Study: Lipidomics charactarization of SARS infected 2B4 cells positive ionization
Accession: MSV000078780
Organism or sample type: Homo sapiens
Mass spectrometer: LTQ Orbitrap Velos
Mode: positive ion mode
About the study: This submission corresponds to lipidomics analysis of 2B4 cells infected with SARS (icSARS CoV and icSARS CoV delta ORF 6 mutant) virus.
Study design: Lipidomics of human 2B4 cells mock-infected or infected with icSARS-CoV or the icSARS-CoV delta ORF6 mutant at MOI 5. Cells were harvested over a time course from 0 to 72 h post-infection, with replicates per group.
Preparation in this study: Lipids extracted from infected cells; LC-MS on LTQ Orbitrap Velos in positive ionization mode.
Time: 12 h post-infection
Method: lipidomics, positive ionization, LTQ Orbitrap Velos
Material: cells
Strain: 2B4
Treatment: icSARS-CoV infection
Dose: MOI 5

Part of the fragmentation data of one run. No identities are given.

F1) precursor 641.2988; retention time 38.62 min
Large (15-100%): 624.224 339.974 267.222
Small (0-15%): 249.230

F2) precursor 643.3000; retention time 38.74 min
Large (15-100%): 626.227 267.208
Small (0-15%): 624.883 587.433 586.481 583.617 341.986 341.036 339.988 309.240 269.219 268.206

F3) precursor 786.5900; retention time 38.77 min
Large (15-100%): 185.011 184.023
Small (0-15%): 743.499 727.568 645.528 186.003

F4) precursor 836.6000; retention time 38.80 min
Large (15-100%): 651.574 185.007 184.018
Small (0-15%): 186.013

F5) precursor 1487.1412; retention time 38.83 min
Large (15-100%): 965.663 782.602 705.638
Small (0-15%): 1428.260 967.716 966.752 885.717 796.615 784.620 783.647 758.710 729.730 719.687 704.644 703.664

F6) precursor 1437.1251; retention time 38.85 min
Large (15-100%): 915.679 732.614 705.662
Small (0-15%): 1378.175 916.705 746.714 733.622 719.714 704.678

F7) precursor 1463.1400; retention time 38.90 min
Large (15-100%): 941.671 758.625 705.638
Small (0-15%): 943.638 942.596 861.768 772.727 759.613 719.745 704.770

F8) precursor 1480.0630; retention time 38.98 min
Large (15-100%): 773.727 760.613 759.580 758.610 722.630 721.626 720.614
Small (0-15%): 1421.185 904.836 774.701 772.590 748.781 747.740 746.760 736.712 735.878 734.666 733.689

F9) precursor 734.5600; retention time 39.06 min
Large (15-100%): 185.037 184.054
Small (0-15%): 385.365 350.266 186.030

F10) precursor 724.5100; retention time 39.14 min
Large (15-100%): 706.572 366.262 365.270 364.276 361.278 360.277 359.277
Small (0-15%): 668.428 648.495 583.562 267.241

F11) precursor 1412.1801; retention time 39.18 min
Large (15-100%): 890.693 889.693 707.624 706.616 705.657
Small (0-15%): 888.693 721.717 720.643 719.648

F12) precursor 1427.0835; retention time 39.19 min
Large (15-100%): 905.719 904.809 903.639 722.654 721.641 720.611 707.629 706.627 705.691
Small (0-15%): 1409.226 1367.424 824.761 806.630 805.726 736.656 735.645 734.688 718.423

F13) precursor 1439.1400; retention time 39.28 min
Large (15-100%): 917.686 916.676 915.666 734.675 733.587 732.590 707.711 706.638 705.661
Small (0-15%): 1380.159 890.764 889.775 837.810 748.629 747.684 746.705 721.694 720.635

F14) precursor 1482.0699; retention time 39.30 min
Large (15-100%): 1473.549 960.639 883.858 792.565 776.766 766.649 762.875 761.631 760.738 759.608 750.672 748.844 737.604 723.706 722.631 721.691 707.035 540.778

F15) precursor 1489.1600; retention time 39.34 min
Large (15-100%): 967.727 784.643 705.641
Small (0-15%): 966.812 965.791 798.724 785.801 783.682 782.620 719.713 707.665 706.627

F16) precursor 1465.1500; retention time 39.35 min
Large (15-100%): 943.687 942.718 941.710 760.644 759.634 758.625 733.616 732.628 707.639 706.650 705.637
Small (0-15%): 1406.249 774.732 773.723 772.670 747.711 721.721 720.623

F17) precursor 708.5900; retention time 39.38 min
Large (15-100%): 186.077 185.076 184.072
Small (0-15%): 187.080

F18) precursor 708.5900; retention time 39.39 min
Large (15-100%): 186.008 185.016 184.011
Small (0-15%): 690.625 187.012

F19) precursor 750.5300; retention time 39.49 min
Large (15-100%): 732.560 609.564 392.267 391.280 390.277 361.247 360.260 359.247
Small (0-15%): 607.596 392.906 389.272 388.286 364.338 362.289

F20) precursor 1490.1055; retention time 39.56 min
Large (15-100%): 969.812 968.831 785.705 784.613 759.606 758.620 733.576 732.600 706.610
Small (0-15%): 1432.147 967.686 786.618 773.737 772.688 747.669 746.594 707.667 705.620

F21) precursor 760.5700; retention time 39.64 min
Large (15-100%): 185.020 184.023
Small (0-15%): 186.021

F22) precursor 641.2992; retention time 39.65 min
Large (15-100%): 624.324 623.698 585.434 339.983 267.242
Small (0-15%): 622.678 584.372 529.354 249.236

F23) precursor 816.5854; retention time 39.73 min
Large (15-100%): 550.348 184.035
Small (0-15%): 675.592 631.610 506.364

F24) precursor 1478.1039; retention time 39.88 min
Large (15-100%): 772.623 758.600 746.614 732.639 720.591
Small (0-15%): 1419.190 941.717 903.703 843.976 760.566 759.526 734.628

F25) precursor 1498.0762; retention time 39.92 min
Large (15-100%): 1439.228 822.743 808.621 792.675 791.727 790.748 782.708 766.633 758.683 740.714 732.760 716.619 707.710 706.721 690.592
Small (0-15%): 991.864 778.575 704.703

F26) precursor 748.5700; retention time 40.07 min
Large (15-100%): 185.076 184.072
Small (0-15%): 292.299 186.077 124.999

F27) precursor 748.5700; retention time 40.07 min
Large (15-100%): 390.289 388.266 359.261 184.054
Small (0-15%): 730.654 607.619 364.267 361.279 186.040 185.022

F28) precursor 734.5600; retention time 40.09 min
Large (15-100%): 185.037 184.044
Small (0-15%): 350.249 186.041

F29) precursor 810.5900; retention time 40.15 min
Large (15-100%): 184.022
Small (0-15%): 528.285 185.998 184.999

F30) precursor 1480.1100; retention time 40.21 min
Large (15-100%): 1421.184 790.644 760.621 759.644 758.658 748.623 747.644 746.667 734.623 733.599 732.629 722.703 721.632 720.661 690.586
Small (0-15%): 804.653 773.712 761.738

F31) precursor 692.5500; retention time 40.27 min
Large (15-100%): 636.447 185.011 184.017
Small (0-15%): 635.515 551.497 452.345 451.304 233.159 186.035

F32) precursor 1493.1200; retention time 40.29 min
Large (15-100%): 761.672 760.641 747.647 746.623
Small (0-15%): 1434.288 930.762 929.747 773.689 772.675 759.646 748.631 734.619 733.625 720.558

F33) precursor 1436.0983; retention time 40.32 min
Large (15-100%): 746.616 690.570
Small (0-15%): 1377.097 929.653 873.726 760.628 720.573 716.595 704.596 691.503

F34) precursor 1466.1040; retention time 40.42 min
Large (15-100%): 760.671 746.662 734.647 720.616
Small (0-15%): 1407.183 929.726 903.796 759.707 758.723 748.738 747.732 733.733 732.662 721.646 719.698 707.640 706.739

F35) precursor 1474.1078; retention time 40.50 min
Large (15-100%): 784.643 758.626 716.613 690.600
Small (0-15%): 1415.109 967.760 941.777 873.665 798.731 785.615 784.018 782.627 772.706 742.705 730.721 704.635 692.643 691.689

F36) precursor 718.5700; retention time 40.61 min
Large (15-100%): 184.019
Small (0-15%): 577.563 186.016 184.970

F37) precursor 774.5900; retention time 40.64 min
Large (15-100%): 185.015 184.017
Small (0-15%): 756.534 633.607 416.355 414.246 390.316 388.268 387.263 185.994

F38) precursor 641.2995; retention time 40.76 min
Large (15-100%): 624.310 623.644 585.438 340.009 267.236
Small (0-15%): 622.599 586.047 584.438 571.554 570.527 529.449 303.240 249.195

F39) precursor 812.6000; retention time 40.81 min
Large (15-100%): 185.030 184.033
Small (0-15%): 769.552 753.553 671.542 627.594 605.574 186.036

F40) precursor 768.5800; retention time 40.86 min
Large (15-100%): 709.516 627.544 185.004 184.015
Small (0-15%): 626.561 625.529 585.502 528.356 527.350 526.312 186.017

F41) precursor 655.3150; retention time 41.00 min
Large (15-100%): 638.212 339.969 281.242
Small (0-15%): 636.792 599.432 598.455 531.497 509.495 371.295 369.347 341.345 263.246

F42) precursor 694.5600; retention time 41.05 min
Large (15-100%): 185.076 184.072
Small (0-15%): 186.077

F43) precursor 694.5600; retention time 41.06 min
Large (15-100%): 638.460 185.027 184.035
Small (0-15%): 637.476 186.019

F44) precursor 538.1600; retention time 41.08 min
Large (15-100%): 417.032 361.024 346.972 345.975 344.974 301.057 300.061 299.060 283.047 282.050 281.050 167.055 151.041 149.044
Small (0-15%): 416.034 265.271 264.267 150.043

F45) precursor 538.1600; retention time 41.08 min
Large (15-100%): 521.162 520.149 505.164 504.176
Small (0-15%): 283.047 282.058 281.063

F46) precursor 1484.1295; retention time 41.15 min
Large (15-100%): 792.631 768.656 767.628 766.607 718.616 717.600 692.573
Small (0-15%): 1425.239 975.745 949.636 901.741 875.712 806.703 793.664 780.656 732.713 716.600 706.729

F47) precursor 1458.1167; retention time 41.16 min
Large (15-100%): 766.637 692.606
Small (0-15%): 1399.102 949.682 875.720 780.650 768.690 767.632 716.674 706.620 691.760 690.658

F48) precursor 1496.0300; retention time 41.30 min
Large (15-100%): 987.692 976.667 975.958 806.602 804.751 793.673 792.894 780.684 766.666 730.698 716.731 706.653 705.533 704.589 692.861 690.663
Small (0-15%): 760.766 718.708

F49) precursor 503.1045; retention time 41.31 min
Large (15-100%): 415.034 359.026 344.974 299.060 281.050 221.083 167.055 149.044
Small (0-15%): 341.016 326.964 324.985 283.028 264.267 239.094 91.057

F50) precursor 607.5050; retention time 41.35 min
Large (15-100%): 551.344 279.233
Small (0-15%): 589.521 552.420 495.260

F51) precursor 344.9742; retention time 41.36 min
Large (15-100%): 327.238 313.187 289.249 275.284 233.105
Small (0-15%): 329.258 326.320 317.254 303.373 299.334 298.359 270.325 247.312 221.150 189.183 177.217 159.108 133.153

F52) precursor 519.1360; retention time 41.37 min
Large (15-100%): 299.060 265.270 264.267
Small (0-15%): 359.026 344.974 281.050 262.252 221.083 167.054 149.044

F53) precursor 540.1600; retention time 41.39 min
Large (15-100%): 419.031 417.031 348.969 346.972 303.055 302.058 301.057 300.060 299.060 285.044 284.048 283.047 282.050 281.050 151.041 149.044
Small (0-15%): 169.051 167.055

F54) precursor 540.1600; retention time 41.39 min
Large (15-100%): 523.116 507.140
Small (0-15%): 521.927 506.241 285.022 284.031 283.019 282.026 281.040

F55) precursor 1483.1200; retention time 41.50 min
Large (15-100%): 793.734 792.683 767.627 766.616 717.573 716.569
Small (0-15%): 1424.251 950.725 949.676 900.696 899.758 781.659 780.651 731.597 730.687 718.514 691.640 690.746

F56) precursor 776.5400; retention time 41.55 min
Large (15-100%): 758.599 392.276 391.286 390.290 387.283 386.291 385.292
Small (0-15%): 757.621 635.566 591.581 577.626 184.030

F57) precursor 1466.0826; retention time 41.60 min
Large (15-100%): 1407.089 774.600 773.747 762.731 760.713 748.615 747.653 746.728 734.580 733.611 732.729 720.659 719.628 718.691 693.641 692.619
Small (0-15%): 759.689 707.688

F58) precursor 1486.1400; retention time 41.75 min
Large (15-100%): 794.654 782.746 768.627 767.629 766.622 744.637 732.647 720.639 719.617 718.629
Small (0-15%): 1427.170 951.776 901.772 793.628 769.638 742.665 693.628 692.570

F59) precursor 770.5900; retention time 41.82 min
Large (15-100%): 727.506 629.538 185.018 184.021
Small (0-15%): 728.170 711.517 647.545 505.288 386.249 185.997

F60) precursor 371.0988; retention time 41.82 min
Large (15-100%): 355.068 285.008
Small (0-15%): 299.060 281.049 268.977 266.997 149.044 91.057

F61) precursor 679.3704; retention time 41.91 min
Large (15-100%): 662.370 623.401 567.371 323.309 321.997
Small (0-15%): 661.438 622.562 555.523 538.470 305.264 184.005

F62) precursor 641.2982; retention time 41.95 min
Large (15-100%): 585.404 529.341 473.279 303.228
Small (0-15%): 511.330 340.003 233.149 221.150 151.072 137.132 123.116 109.100 97.101 95.085

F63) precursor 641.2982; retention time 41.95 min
Large (15-100%): 624.164 585.427 267.197
Small (0-15%): 622.760 584.394 570.543 529.361 339.974 303.167

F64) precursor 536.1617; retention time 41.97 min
Large (15-100%): 479.268 415.034 359.027 344.975 299.060 281.050 167.055 149.044
Small (0-15%): 480.272 423.206 341.016 326.964 239.094 225.042 223.063 221.083

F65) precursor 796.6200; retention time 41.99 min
Large (15-100%): 753.532 185.018 184.037
Small (0-15%): 736.531 655.571 186.034

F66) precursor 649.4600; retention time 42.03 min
Large (15-100%): 593.400 592.397 537.338 536.334
Small (0-15%): 649.459 535.331 481.277 480.272

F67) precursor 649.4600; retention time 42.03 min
Large (15-100%): 593.395 592.474
Small (0-15%): 594.187 591.556 537.385 536.385

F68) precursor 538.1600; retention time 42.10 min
Large (15-100%): 481.275 417.034 361.025 346.972 344.973 301.057 300.061 299.060 283.047 282.051 281.049 167.055 151.040 149.044
Small (0-15%): 343.015 223.064 221.082 150.043

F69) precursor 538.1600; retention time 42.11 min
Large (15-100%): 521.160 505.146
Small (0-15%): 520.220 504.140 283.049 282.044 281.074

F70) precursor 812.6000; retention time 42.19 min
Large (15-100%): 627.569 184.992 184.010
Small (0-15%): 753.593 186.006

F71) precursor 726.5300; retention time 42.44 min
Large (15-100%): 708.589 366.279 365.278 364.283 363.306 362.305 361.313
Small (0-15%): 667.563 585.562

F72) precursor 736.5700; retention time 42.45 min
Large (15-100%): 185.076 184.073
Small (0-15%): 186.077

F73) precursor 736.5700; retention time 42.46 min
Large (15-100%): 378.247 185.000 184.000
Small (0-15%): 718.524 359.292 185.988

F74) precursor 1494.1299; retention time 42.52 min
Large (15-100%): 760.632 734.613
Small (0-15%): 1435.203 943.824 917.774 774.647 762.618 761.638 759.650 748.613 735.578 733.572
